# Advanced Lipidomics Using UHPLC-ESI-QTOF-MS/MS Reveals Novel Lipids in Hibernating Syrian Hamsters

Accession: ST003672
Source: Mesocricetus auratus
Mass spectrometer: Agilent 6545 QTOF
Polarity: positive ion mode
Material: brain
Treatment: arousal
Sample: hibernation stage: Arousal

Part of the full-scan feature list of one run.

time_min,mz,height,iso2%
6.53,780.553,5.7e3,17
6.55,812.523,9.0e3,16
6.61,728.603,1.4e4,11
6.61,830.569,1.1e4,15
6.61,750.585,6.3e3,15
6.70,738.507,6.0e3,-
6.78,788.522,6.1e3,16
6.86,806.569,8.8e3,17
7.21,640.587,1.4e4,10
7.23,395.305,1.1e4,-
7.23,409.321,9.7e3,-
7.23,429.289,9.7e3,8
7.23,725.557,7.8e3,-
7.25,703.576,2.2e5,7
7.26,627.535,4.1e4,10
7.26,577.519,3.4e4,8
7.26,887.564,1.4e4,17
7.26,909.546,1.3e4,16
7.26,756.553,9.3e3,18
7.26,931.528,5.8e3,15
7.26,656.539,5.2e3,-
7.28,771.515,7.6e3,16
7.28,832.585,6.0e3,-
7.28,598.486,5.7e3,-
7.31,706.539,1.4e5,8
7.33,764.590,2.0e4,12
7.33,369.351,1.3e4,-
7.33,782.569,5.1e3,-
7.38,443.305,1.0e4,10
7.38,423.336,7.5e3,-
7.38,457.321,7.1e3,-
7.40,864.266,5.0e3,72
7.40,905.292,4.9e3,88
7.41,880.507,1.3e4,16
7.41,902.489,7.3e3,-
7.41,536.503,5.9e3,-
7.43,594.557,4.1e4,8
7.43,1039.314,1.3e4,87
7.43,998.288,1.0e4,83
7.45,864.624,2.7e5,11
7.45,858.525,2.6e4,14
7.46,806.572,8.1e5,11
7.46,836.544,1.1e5,15
7.46,828.551,3.6e4,14
7.48,603.534,5.3e3,15
7.50,762.527,1.3e4,-
7.55,729.591,6.9e4,8
7.55,1235.843,7.9e3,37
7.55,627.535,6.7e3,15
7.55,751.572,6.0e3,14
7.56,732.556,6.8e5,8
7.56,790.608,1.6e5,10
7.58,754.536,2.7e4,13
7.65,832.586,1.6e5,11
7.65,840.554,1.8e4,18
7.65,862.538,4.9e3,15
7.66,764.524,2.4e5,9
7.66,890.638,4.9e4,16
7.66,786.505,3.7e4,-
7.66,808.486,1.4e4,-
7.66,854.567,9.4e3,16
7.68,822.575,2.0e4,15
7.71,788.543,3.2e4,-
7.73,810.525,8.2e3,-
7.76,748.568,6.0e3,13
7.78,782.572,1.3e6,11
7.78,840.624,4.1e5,10
7.78,804.552,7.3e4,-
7.83,748.527,4.8e3,-
7.86,790.539,1.3e5,10
7.86,812.529,2.1e4,14
7.86,834.506,8.7e3,-
7.86,848.591,8.5e3,18
7.86,705.590,4.9e3,11
7.90,522.597,5.9e3,10
8.00,808.586,2.2e5,10
8.00,816.623,1.3e5,10
8.00,866.638,4.8e4,13
8.00,830.567,1.2e4,-
8.01,758.571,6.0e5,9
8.01,740.523,1.8e5,9
8.01,780.551,2.6e4,-
8.01,762.505,2.6e4,-
8.01,716.522,1.3e4,12
8.01,798.575,1.1e4,13
8.01,784.487,1.0e4,13
8.01,747.564,9.7e3,-
8.08,717.590,5.1e3,12
8.18,720.554,1.6e4,11
8.20,881.564,7.8e3,20
8.23,766.539,1.6e5,10
8.23,784.585,4.4e4,11
8.23,788.524,2.6e4,-
8.23,810.504,1.2e4,-
8.23,824.591,6.7e3,16
8.23,842.638,4.9e3,19
8.46,746.570,4.4e4,-
8.48,742.538,1.4e4,12
8.55,748.529,2.0e5,9
8.55,770.510,3.1e4,12
8.55,806.579,1.3e4,-
8.55,792.491,1.3e4,11
8.55,842.638,6.1e3,13
8.56,784.585,4.7e4,12
8.56,808.585,2.1e4,-
8.71,772.585,6.2e3,-
8.73,718.574,5.8e3,15
8.75,796.584,7.5e3,14
8.76,774.544,1.5e5,10
8.76,796.525,2.4e4,13
8.76,818.507,1.1e4,15
8.78,832.596,9.0e3,48
8.80,766.581,6.9e4,-
8.80,744.598,2.7e4,12
8.80,802.651,2.3e4,14
8.80,810.600,5.5e3,-
8.81,726.588,2.0e4,13
8.85,766.538,6.6e3,-
8.90,750.543,1.2e4,-
8.95,668.619,1.5e4,12
8.96,596.573,7.6e4,7
8.96,538.519,1.1e4,10
8.96,560.501,1.1e4,9
8.98,724.528,1.2e5,9
8.98,746.509,1.9e4,-
8.98,768.491,9.6e3,11
8.98,520.509,8.1e3,8
8.98,1072.306,5.6e3,81
9.00,700.527,8.2e3,18
9.00,1113.333,6.5e3,-
9.05,768.589,8.2e3,15
9.05,782.579,6.4e3,-
9.08,776.559,6.6e3,19
9.10,731.609,1.2e6,9
9.10,104.107,4.9e3,-
9.11,753.589,1.4e5,9
9.11,789.659,9.8e3,14
9.11,769.562,5.4e3,-
9.11,842.637,5.3e3,18
9.13,784.585,1.3e4,14
9.18,792.625,1.4e6,10
9.18,1468.131,1.8e4,36
9.18,841.529,5.5e3,18
9.20,734.572,4.1e6,10
9.20,756.553,2.8e5,8
9.20,838.555,1.4e4,-
9.20,757.054,7.9e3,-
9.20,1484.104,7.3e3,45
9.20,864.549,6.2e3,12
9.21,772.525,5.7e4,13
9.21,794.507,1.3e4,-
9.23,750.545,2.5e5,9
9.23,810.601,8.0e4,12
9.23,868.654,2.5e4,15
9.23,808.596,2.0e4,-
9.23,832.582,5.6e3,-
9.26,795.511,6.7e3,-
9.34,750.584,7.8e4,9
9.34,786.657,5.0e4,12
9.36,892.655,1.1e5,14
9.36,728.604,3.6e4,10
9.36,710.593,5.0e3,16
9.38,834.603,4.9e5,12
9.38,856.583,2.7e4,15
9.38,586.517,2.4e4,9
9.38,840.572,4.8e3,22
9.39,622.589,1.9e5,7
9.41,564.535,5.0e4,8
9.41,546.524,2.9e4,9
9.41,1594.176,6.0e3,52
9.46,864.570,3.0e4,12
9.48,760.589,8.8e6,13
9.48,818.641,2.2e6,11
9.48,782.569,6.3e5,8
9.48,1520.165,2.1e5,40
9.48,798.541,3.2e4,16
9.48,783.069,3.2e4,-
9.48,1542.144,3.1e4,42
9.48,1162.356,6.3e3,-
9.48,540.303,5.6e3,-
9.51,867.545,8.5e3,-
9.51,840.526,5.1e3,-
9.51,824.556,5.1e3,-
9.53,890.565,8.5e3,-
9.54,768.554,1.4e4,16
9.54,860.616,1.1e4,16
9.59,790.558,1.2e4,-
9.59,726.543,8.3e3,14
9.61,721.508,5.5e5,9
9.61,663.455,1.8e5,9
9.61,685.435,6.6e3,15
9.61,680.480,5.0e3,16
9.69,792.555,2.7e5,12
9.69,814.536,4.3e4,-
9.69,850.607,2.3e4,17
9.69,836.518,1.5e4,-
9.69,768.594,7.4e3,-
9.71,808.583,2.5e4,-
9.71,816.562,5.9e3,-
9.73,844.655,1.5e5,11
